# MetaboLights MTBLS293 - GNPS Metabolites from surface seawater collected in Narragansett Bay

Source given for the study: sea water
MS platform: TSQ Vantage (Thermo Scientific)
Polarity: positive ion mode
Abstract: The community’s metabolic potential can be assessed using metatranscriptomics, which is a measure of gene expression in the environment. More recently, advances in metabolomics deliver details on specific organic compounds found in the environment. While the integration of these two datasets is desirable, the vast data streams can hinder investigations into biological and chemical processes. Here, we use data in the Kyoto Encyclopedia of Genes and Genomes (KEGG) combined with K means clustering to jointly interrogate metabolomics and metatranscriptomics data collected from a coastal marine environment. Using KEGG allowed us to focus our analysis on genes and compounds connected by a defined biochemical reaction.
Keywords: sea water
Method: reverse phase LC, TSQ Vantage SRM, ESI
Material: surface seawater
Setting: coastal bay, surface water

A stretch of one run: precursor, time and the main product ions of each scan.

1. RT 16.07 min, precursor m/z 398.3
         m/e       I(rel)
=========================
       299.1          100
       380.1           90
       317.1           80
       380.9           74
       377.1           35
       237.0           29
       327.2           29
       277.1           28
       281.3           28
       219.0           26
       253.0           25
       259.3           20
       295.3           19
       389.1           19
       361.9           18
       140.9           18
       144.8           17
       353.0           17
       299.7           16
       201.3           14
       387.7           14
       245.1           13
       243.2           13
       182.9           12
       211.1           11
       379.4           11
       215.0           11
       345.3           10

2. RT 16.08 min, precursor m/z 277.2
         m/e       I(rel)
=========================
       259.0          100
       235.1           56
       241.2           37
       223.2           16
       235.9           16
       232.1           12
       213.0           12
       156.9           12
       208.1           11
       187.1           11
       277.3           10
       268.6            9
       256.2            9
       201.0            8
       265.2            8
       195.1            8
       248.9            7
       256.9            7
       189.0            7
       171.3            7
       230.9            7
       267.6            6
       105.0            5
       220.1            5
       178.1            5
       161.3            5
       245.1            4
        98.9            4

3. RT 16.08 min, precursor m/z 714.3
         m/e       I(rel)
=========================
       614.1          100
       594.2           94
       596.0           68
       309.2           60
       643.2           51
       616.5           43
       357.9           33
       678.1           32
       362.3           29
       714.3           28
       527.4           24
       641.9           21
       697.0           18
       555.6           17
       681.9            8
       439.8            8

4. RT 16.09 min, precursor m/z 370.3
         m/e       I(rel)
=========================
       317.1          100
       335.0           72
       299.2           53
       236.9           18
       281.1           15
       334.4            8
       219.2            6
       263.3            5
       316.6            5
       353.0            5
       259.2            3
       183.1            3
       229.2            3
       185.2            2
       352.3            2
       211.1            2
       201.0            2
       276.9            2
       273.1            2
       253.3            2
       197.0            1
       195.2            1
       215.3            1
       209.2            1
       223.1            1
       171.0            1
       205.1            1
       213.1            1

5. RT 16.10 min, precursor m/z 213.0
         m/e       I(rel)
=========================
       195.0          100
       166.9           97
       213.2           22
       192.2           18
       153.2           12
       171.2           12
       194.0           11
       200.9           11
       119.1           11
        94.0           11
       170.1           10
       172.0            9
       185.1            9
       163.2            7
       181.0            7
        88.0            6
        95.1            6
       196.0            6
       131.1            4
       127.3            3
       204.0            3
       183.9            3
       151.1            3
       117.2            3
       161.2            3
       177.3            2
        81.2            2
       149.1            2

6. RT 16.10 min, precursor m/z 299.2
         m/e       I(rel)
=========================
       281.1          100
       263.2           40
       229.1           34
       239.1           17
       253.1           17
       185.0           11
       199.1           11
       211.1            9
       257.1            7
       197.0            7
       225.2            6
       237.1            6
       171.0            6
       243.0            5
       213.1            5
       215.2            5
       183.0            5
       221.1            5
       235.2            4
       271.3            4
       157.1            4
       207.1            4
       299.2            4
       187.0            3
       227.3            3
       201.0            3
       168.9            3
       147.2            3

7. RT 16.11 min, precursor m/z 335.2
         m/e       I(rel)
=========================
       318.1          100
       300.2           63
       282.1           18
       264.3           10
       291.1           10
       244.1            6
       274.3            5
       260.2            4
       272.1            4
       193.2            3
       259.4            3
       167.1            3
       191.0            3
       238.2            3
       222.2            3
       301.1            3
       200.2            3
       290.2            3
       250.2            3
       219.0            3
       178.8            2
       294.7            2
       273.3            2
       269.3            2
       177.4            2
       172.1            2
       190.1            2
       149.0            2

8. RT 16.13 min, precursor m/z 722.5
         m/e       I(rel)
=========================
       642.3          100
       484.3           31
       543.1           28
       624.1           27
       522.4           26
       457.6           24
       538.4           23
       463.1           20
       706.9           18
       687.2           18
       361.4           17
       305.3           16
       604.1           15
       479.5           12
       675.9            9
       507.2            6
       644.5            6
       704.9            2

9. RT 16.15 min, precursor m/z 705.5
         m/e       I(rel)
=========================
       695.6          100
       693.5           57
       420.4           50
       688.3           47
       354.0           42
       398.0           36
       219.4           20
       670.8           20
       668.9           17
       608.5           15
       387.3            5

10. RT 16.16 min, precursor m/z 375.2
         m/e       I(rel)
=========================
       357.2          100
       305.1           51
       259.1           43
       358.2           42
       277.1           23
       180.1           12
       375.2           11
       339.1           11
       260.1            7
       306.2            7
       278.2            5
       316.2            5
       299.2            5
       162.1            4
       340.2            4
       207.0            3
       281.1            3
       191.1            3
       287.1            2
       298.2            2
       204.2            2
       145.0            2
       183.0            2
       201.1            1
       169.2            1
       253.1            1
       219.2            1
       236.2            1

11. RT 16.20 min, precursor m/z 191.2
         m/e       I(rel)
=========================
       106.9          100
       149.9           98
        88.9           22
       173.0            5
       167.9            3
       191.0            2
       129.0            2
       148.9            2
        85.0            1
       145.1            1

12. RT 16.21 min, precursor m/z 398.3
         m/e       I(rel)
=========================
       381.2          100
       390.0           66
       300.2           60
       282.3           59
       307.4           41
       318.3           40
       299.3           37
       219.1           23
       129.1           21
       259.9           20
       301.1           20
       237.8           20
       369.3           18
       336.1           17
       283.3           16
       263.0           15
       197.1           15
       316.9           15
       317.7           15
       363.1           14
       273.4           13
       353.2           12
       237.1           12
       230.1           12
       357.1           12
       264.3           11
       331.0           11
       209.0           11
